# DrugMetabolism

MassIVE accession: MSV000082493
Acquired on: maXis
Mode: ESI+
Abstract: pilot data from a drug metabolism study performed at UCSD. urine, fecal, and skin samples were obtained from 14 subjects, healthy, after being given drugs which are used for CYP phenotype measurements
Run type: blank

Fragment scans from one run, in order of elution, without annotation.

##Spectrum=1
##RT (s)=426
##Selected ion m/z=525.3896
 ProductMz     I(rel)
  165.9263          3
  507.4155          2
  509.4144          3
  522.5994        100
  523.5997         43
  525.3926          9

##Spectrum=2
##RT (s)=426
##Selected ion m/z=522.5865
 ProductMz     I(rel)
  124.0839         24
  146.9089         20
  175.0355         25
  177.0522         32
  222.9791         25
  227.8266         34
  261.0292         25
  283.8383         35
  288.8382         25
  299.1374         37
  313.2708         20
  315.7096         38
  319.2562         25
  320.3154         36
  330.8419         30
  332.8570         24
  332.9669         20
  352.3208         26
  374.9873         22
  397.1798         22
  408.9435         32
  440.3175         31
  449.2410         30
  453.1899         35
  454.7076         25
  479.8238         22
  485.0218         22
  495.8405         25
  499.0203         25
  507.4025         59
  508.4080         23
  517.5605         25
  517.6290         23
  519.5688         32
  519.8123         25
  520.5832        100

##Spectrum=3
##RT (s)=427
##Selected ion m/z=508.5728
 ProductMz     I(rel)
  284.3266        100

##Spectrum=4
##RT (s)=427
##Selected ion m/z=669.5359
 ProductMz     I(rel)
   82.9451          5
  107.9718          5
  121.0762          5
  164.9841          6
  168.0781          4
  196.8755          4
  223.8851          4
  247.8529          5
  251.1259          5
  307.1014          5
  312.3008          9
  339.2319         17
  344.8077          4
  352.9114          6
  357.0802          4
  377.7303          4
  405.9826          4
  408.9467          4
  415.2320          4
  416.2317          6
  417.2341          4
  433.7638          4
  434.8566          6
  488.3148          4
  507.4154         40
  508.4146          6
  510.4185          4
  569.6810          4
  583.1111          4
  584.4113          5
  635.0591          4
  643.5844          8
  651.4941          5
  653.4695          4
  666.6333          5
  669.5294        100

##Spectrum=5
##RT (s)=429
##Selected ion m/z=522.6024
 ProductMz     I(rel)
   80.9471          5
   82.9419          1
   90.9747          1
  107.9674          1
  136.0470          1
  153.0007          1
  175.0663          1
  187.9893          2
  190.9061          2
  196.8703          1
  205.1164          1
  208.8946          1
  216.9299          1
  218.1560          1
  270.3123          1
  284.2891          1
  284.3309          1
  288.8294          1
  295.0784          1
  295.1616          1
  298.9944          1
  316.9252          1
  333.1762          2
  357.2288          1
  361.8371          1
  394.6864          1
  395.3153          2
  430.0271          1
  433.9269          1
  459.7978          1
  460.8224          1
  461.8112          1
  478.8082          1
  520.5849          3
  520.9781          1
  522.6006        100

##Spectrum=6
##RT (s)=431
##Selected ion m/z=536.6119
 ProductMz     I(rel)
  107.9646          3
  119.8795          3
  138.9081          6
  143.0811          4
  166.9887          4
  214.9839          3
  216.9282          3
  217.9265          3
  237.1068          3
  260.7527          3
  264.8992          3
  270.9134          3
  272.9654          3
  281.2993          8
  282.2798         15
  284.2846          3
  305.8300          3
  311.2920          3
  326.7313          3
  327.8380          4
  336.8178          3
  381.7979          3
  385.0018          3
  405.3089          4
  421.0361          4
  427.2247          4
  427.7950          4
  468.9989          3
  471.7907          3
  489.8134          8
  490.8169          6
  533.4911          3
  534.3006          3
  534.5435          8
  534.5924         30
  536.6154        100

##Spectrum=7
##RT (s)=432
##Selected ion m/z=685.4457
 ProductMz     I(rel)
   80.9468          4
  125.1325          5
  149.0441          7
  158.9667          4
  173.1569          5
  206.8927          3
  226.0478          5
  240.1041          4
  244.9733          4
  311.2865          4
  342.3812          5
  355.0694         17
  356.0661          3
  357.0580          5
  360.0302          5
  367.2007          3
  370.2360          4
  371.2411          4
  376.8141          4
  429.0942         15
  430.0817          3
  439.1921          3
  446.5476          4
  450.7532          4
  468.9196          6
  484.7720          4
  516.9128          4
  569.3796         12
  570.3956          4
  604.6948          4
  616.4323          4
  630.3889          7
  648.0158          3
  677.9832          4
  683.4343          4
  685.4384        100

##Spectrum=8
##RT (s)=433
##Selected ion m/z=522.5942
 ProductMz     I(rel)
   90.9781          1
   94.9417          2
  107.0846          2
  136.0366          1
  145.9631          1
  156.9877          2
  181.9486          1
  204.9726          1
  216.9173          1
  218.9216          2
  219.0497          1
  227.0844          1
  249.0925          2
  252.1836          1
  255.0699          2
  260.8215          1
  287.0605          1
  287.1507          1
  315.1940          1
  323.1252          2
  330.8411          3
  359.1896          2
  416.7193          1
  423.3261          1
  454.3906          1
  455.9732          1
  471.7748          2
  496.8165          1
  499.3369          2
  507.3803          3
  507.4201          4
  519.3149          1
  520.2812          2
  520.4516          1
  520.5736          4
  522.5968        100

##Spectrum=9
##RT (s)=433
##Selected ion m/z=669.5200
 ProductMz     I(rel)
   80.9453          3
  157.0846          4
  165.1761          3
  173.0878          4
  196.8722          4
  209.0775          3
  216.9224          4
  257.2673          5
  283.2666          6
  301.0019          3
  314.0922          3
  315.9396          4
  339.2328         23
  340.2283          6
  375.7740          4
  379.3152          4
  403.0836          3
  405.8944          4
  431.2809          3
  507.4159         22
  508.4161         25
  509.4215          5
  519.2536          3
  528.8934          3
  587.5492          4
  597.3802          3
  610.9672          3
  615.6080          4
  630.9472          4
  637.5191          3
  651.5013          3
  666.3068          3
  667.4142          4
  667.4484          5
  667.5070          4
  669.5240        100

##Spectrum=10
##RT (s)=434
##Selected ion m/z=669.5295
 ProductMz     I(rel)
   80.9483          5
  141.0892          3
  180.9830          3
  193.9924          3
  194.0110          2
  194.9937          4
  201.1026          3
  226.8793          3
  231.9808          3
  263.1302          3
  269.1133          2
  306.9025          3
  310.8412          4
  315.0067          3
  329.1216          3
  339.2277         12
  339.7861          2
  340.2322          7
  373.2541          3
  406.3405          4
  437.2038          4
  440.1908          3
  467.8307          2
  500.7023          3
  506.0118          2
  507.4170         16
  508.4189          8
  509.4252          5
  583.4390          4
  587.5027          2
  606.5704          2
  666.5245          3
  666.6505          4
  667.4052          3
  667.5054          6
  669.5224        100

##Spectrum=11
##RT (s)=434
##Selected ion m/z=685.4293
 ProductMz     I(rel)
   82.9413          6
  123.0487          6
  151.9860          4
  158.9416          4
  176.0086          5
  189.9032          3
  190.9260          4
  256.8297          4
  264.1784          3
  266.9922          4
  281.0552          4
  299.0608          7
  303.0502          5
  312.2912          5
  316.0621          4
  341.0232          4
  343.0219          4
  359.0264          3
  372.7366          6
  373.0905          4
  431.0894          6
  453.7433          5
  456.7472          5
  480.8378          5
  523.1910          4
  527.2214          4
  532.4868          4
  547.7545          6
  557.1616          4
  569.2856          4
  599.8698          5
  647.6470          4
  653.3693          4
  667.5800          7
  682.4850          6
  685.4375        100

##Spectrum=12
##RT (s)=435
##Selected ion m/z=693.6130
 ProductMz     I(rel)
   80.9459          5
  138.9039          5
  149.9522          4
  165.9303          5
  196.8690          5
  216.9237         13
  218.9225         11
  220.9863          4
  239.0180          4
  244.0456          4
  254.8177          4
  262.9789          5
  289.1823          5
  291.1529          4
  304.8080          4
  312.2939          4
  327.1099          5
  342.8344          4
  386.7867          4
  405.9958          5
  406.9430          5
  418.9037          5
  442.2078          5
  443.1560          4
  470.9458          6
  485.3433          5
  497.3901          4
  545.3103          4
  581.3046          4
  593.1644          6
  596.9052          5
  670.0101          6
  674.0348          4
  675.5978         22
  677.6019          6
  693.6151        100

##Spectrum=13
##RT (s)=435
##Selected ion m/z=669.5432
 ProductMz     I(rel)
   90.9749         16
  138.9081         31
  141.9605         22
  156.9910         25
  179.9961         22
  216.9221         19
  219.0993         15
  222.9735         18
  233.1148         23
  234.9463         18
  237.1465         18
  257.0941         25
  282.7603         15
  297.1350         15
  311.2966         16
  321.0085         18
  334.8381         15
  339.2302         69
  340.2337         18
  381.3017         19
  399.1937         35
  421.9932         15
  457.0010         19
  499.7947         15
  507.4158        100
  508.4138         47
  509.4224         23
  521.8028         22
  567.3356         20
  575.9696         23
  601.4839         29
  602.4769         20
  666.4330         26
  666.6431         19
  667.5254         16
  667.6315         19

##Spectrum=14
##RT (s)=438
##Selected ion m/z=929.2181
 ProductMz     I(rel)
  115.9633         74
  125.1325         50
  140.0659         58
  156.9850         53
  158.0142         53
  223.0661         71
  268.9677         44
  297.0778         79
  372.1001         90
  427.2258         56
  430.0938         63
  445.1234         63
  445.8247         52
  446.1165         50
  449.1161        100
  463.2471         68
  474.6951         63
  482.0846         55
  491.6997         47
  506.6597         44
  540.8426         47
  571.7960         56
  604.8611         47
  616.0211         58
  713.8560         45
  734.8558         60
  751.0090         50
  752.7221         42
  764.9156         74
  796.7614         45
  845.9836         47
  858.0758         44
  868.6328         52
  871.0523         95
  888.6767         47
  925.7300         44

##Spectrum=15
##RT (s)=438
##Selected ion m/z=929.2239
 ProductMz     I(rel)
   98.9160          7
  216.9235          4
  226.0438          5
  241.0695          6
  267.0004          5
  281.0591         14
  301.0614          7
  341.0354          4
  355.0656         10
  357.0718          5
  358.0680          5
  358.8402          6
  372.1064         12
  373.1077          5
  399.8367          6
  403.9811          7
  413.0409          5
  429.0585          5
  445.1151          8
  466.7752          4
  518.9494          8
  528.7902          5
  590.0882          6
  595.6878          6
  609.7164          5
  637.8161          4
  641.3604          4
  672.6561          5
  686.7366          4
  761.4832          4
  810.4838          5
  840.8288          6
  892.2211          6
  913.6110          5
  926.2588          5
  929.2269        100

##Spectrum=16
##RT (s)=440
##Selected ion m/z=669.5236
 ProductMz     I(rel)
   87.9746          5
  154.9699          7
  179.0005          5
  180.9806          5
  190.9689          5
  196.8726          6
  230.0025          6
  239.1074          6
  255.1320          8
  272.0786          6
  275.9976          7
  280.7157          8
  302.7879          5
  329.1201          6
  339.2267         23
  340.2295         11
  341.2416          6
  357.1520          6
  371.8304          7
  384.6947          5
  415.1874          5
  415.2331          5
  436.6987          5
  437.1901          9
  500.9400          5
  507.4094         40
  508.4217         21
  509.4164          6
  567.3890          5
  582.7634          5
  583.4180          9
  615.5677          5
  637.4694          6
  652.5203          6
  666.4872          5
  669.5259        100

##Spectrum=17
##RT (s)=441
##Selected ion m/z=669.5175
 ProductMz     I(rel)
  164.9885          7
  179.0047          5
  180.0034          6
  194.9968          6
  196.8602          5
  197.0112          5
  198.0139          5
  208.9088          6
  213.0066          7
  216.9281          7
  283.2626         10
  311.2853          7
  312.3009         14
  313.0881          5
  319.9997          5
  338.9284          7
  339.2330         26
  340.2306          6
  411.8737          6
  415.2338          7
  424.3201          6
  468.9798          7
  476.8409          7
  497.1407          6
  507.4185         55
  508.4253         55
  552.7413          5
  569.3892          7
  583.3993          5
  587.5615         10
  599.8895          5
  653.4967          5
  654.5176          6
  655.5063          5
  666.5987          5
  669.5257        100

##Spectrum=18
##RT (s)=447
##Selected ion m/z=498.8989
 ProductMz     I(rel)
   90.9736         44
  158.9640         41
  190.8993         11
  212.8941          6
  213.1351          9
  225.8705          8
  226.9154          9
  226.9531        100
  227.2061          8
  250.8781          7
  276.9128          6
  294.9408         15
  298.8028          6
  302.7967          8
  345.8947          5
  362.9180         15
  363.8541          5
  363.9204          7
  364.9418          5
  372.8448          9
  373.9453          5
  390.8127          8
  456.8631          5
  457.1920          5
  478.8377          6
  479.8134          8
  495.8321         16
  496.8389         12
  497.2174          7

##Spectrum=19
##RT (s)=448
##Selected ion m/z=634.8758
 ProductMz     I(rel)
   80.9439          6
   87.0260          7
   90.9773         20
  158.9338          4
  158.9609         33
  170.9360          6
  215.0528          7
  218.9251          5
  226.9537        100
  242.8491          5
  261.9650          5
  283.2654         19
  291.9037          6
  294.9565          7
  307.9354          6
  311.2957         22
  313.1230          6
  360.8756          5
  362.9275         41
  363.9290          9
  395.8098          4
  427.8636          4
  430.9189         40
  431.9254         10
  432.9259          7
  434.0569          8
  495.8056          8
  498.9121         10
  565.5667          6
  566.8890          5
  581.7692          4
  592.3290          6
  597.7855          4
  624.8566          4
  631.4719          6
  632.6129          4

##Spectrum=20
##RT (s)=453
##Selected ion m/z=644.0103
 ProductMz     I(rel)
  150.9364         11
  162.0745          8
  188.9267          8
  188.9592          5
  251.8906         13
  275.9082          8
  313.0978         10
  365.9950          9
  370.8870          6
  388.8734          6
  396.9666          8
  401.7714          6
  484.8572          7
  504.1754          8
  508.7940          8
  519.7073          6
  529.6615         10
  535.8582          6
  557.4600          7
  567.7460          8
  570.7044          9
  600.3307          9
  602.0261          9
  610.7837          8
  644.0048        100
